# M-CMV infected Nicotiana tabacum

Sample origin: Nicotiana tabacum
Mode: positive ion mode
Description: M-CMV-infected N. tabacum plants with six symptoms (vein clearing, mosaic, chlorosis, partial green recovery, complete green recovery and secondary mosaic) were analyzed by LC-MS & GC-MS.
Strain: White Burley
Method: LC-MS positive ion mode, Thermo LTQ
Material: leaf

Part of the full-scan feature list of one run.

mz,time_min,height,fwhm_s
221.1,4.55,1.6e4,7
379.3,4.55,5.9e4,2
420.3,4.55,3.6e4,3
92.1,4.55,2.1e4,3
822.5,4.55,2.1e4,8
237.2,4.55,2.0e4,5
823.4,4.56,5.5e4,2
566.4,4.56,2.1e4,2
845.5,4.56,1.9e4,2
453.4,4.57,6.3e4,2
926.4,4.57,4.1e4,2
522.4,4.57,3.0e4,4
581.9,4.57,2.0e4,1
588.5,4.57,1.6e4,5
879.6,4.57,6.6e4,3
479.3,4.57,2.2e4,3
290.3,4.58,4.8e4,2
377.3,4.58,4.7e4,2
358.1,4.58,3.2e4,2
707.6,4.58,1.9e4,2
312.3,4.58,1.7e4,2
930.4,4.58,1.6e4,5
214.2,4.59,2.8e4,4
289.2,4.59,2.7e4,2
311.4,4.59,1.8e4,4
687.4,4.59,1.7e4,3
293.3,4.60,4.6e4,2
288.1,4.60,6.5e4,2
256.1,4.60,6.1e4,3
272.1,4.60,4.4e4,2
398.5,4.60,3.0e4,1
261.2,4.60,2.5e4,2
294.2,4.60,1.9e4,3
761.4,4.60,1.7e4,3
804.7,4.61,5.7e4,3
372.1,4.61,5.1e4,3
255.1,4.61,3.8e4,3
504.2,4.61,2.8e4,5
303.6,4.61,2.4e4,5
803.5,4.61,2.2e4,2
510.1,4.61,1.9e4,3
450.3,4.61,1.6e4,5
254.2,4.62,3.2e4,3
299.1,4.62,2.1e4,3
370.9,4.62,5.6e4,2
207.2,4.62,5.4e4,2
440.1,4.62,5.3e4,2
230.3,4.62,5.1e4,2
431.6,4.62,4.6e4,3
268.1,4.62,4.3e4,3
509.2,4.62,2.3e4,5
778.5,4.62,2.3e4,9
282.2,4.62,1.8e4,5
503.3,4.63,4.9e4,5
216.2,4.63,3.0e4,4
144.1,4.63,2.8e4,2
966.7,4.63,2.1e4,3
220.1,4.64,4.4e4,3
473.4,4.64,4.1e4,2
386.2,4.64,2.0e4,3
462.4,4.64,1.7e4,3
495.3,4.64,8.7e4,2
391.2,4.64,6.0e4,3
396.4,4.64,1.7e4,2
389.3,4.65,6.9e4,3
388.2,4.65,4.3e4,2
371.4,4.65,2.0e4,2
256.1,4.66,8.5e4,2
261.2,4.66,3.9e4,3
777.2,4.66,3.9e4,2
880.4,4.66,3.3e4,2
672.6,4.66,2.5e4,3
320.3,4.66,2.4e4,2
192.1,4.66,2.0e4,7
328.3,4.66,1.8e4,8
505.1,4.66,1.7e4,2
507.5,4.67,7.4e4,2
645.3,4.67,3.2e4,2
257.2,4.67,2.6e4,3
664.4,4.67,1.9e4,6
285.3,4.67,1.8e4,4
513.6,4.67,1.7e4,3
269.3,4.67,7.2e4,3
313.4,4.67,5.3e4,3
643.9,4.67,5.3e4,2
426.4,4.67,3.6e4,2
335.3,4.67,3.2e4,2
284.3,4.67,3.1e4,3
358.2,4.67,2.6e4,3
267.2,4.67,2.3e4,4
650.9,4.67,1.7e4,3
810.2,4.68,4.3e4,3
270.3,4.68,2.6e4,4
329.3,4.68,1.9e4,4
412.3,4.68,1.6e4,6
677.2,4.69,4.8e4,2
626.2,4.69,3.5e4,2
903.8,4.69,3.0e4,3
517.5,4.69,3.0e4,4
809.3,4.69,2.0e4,3
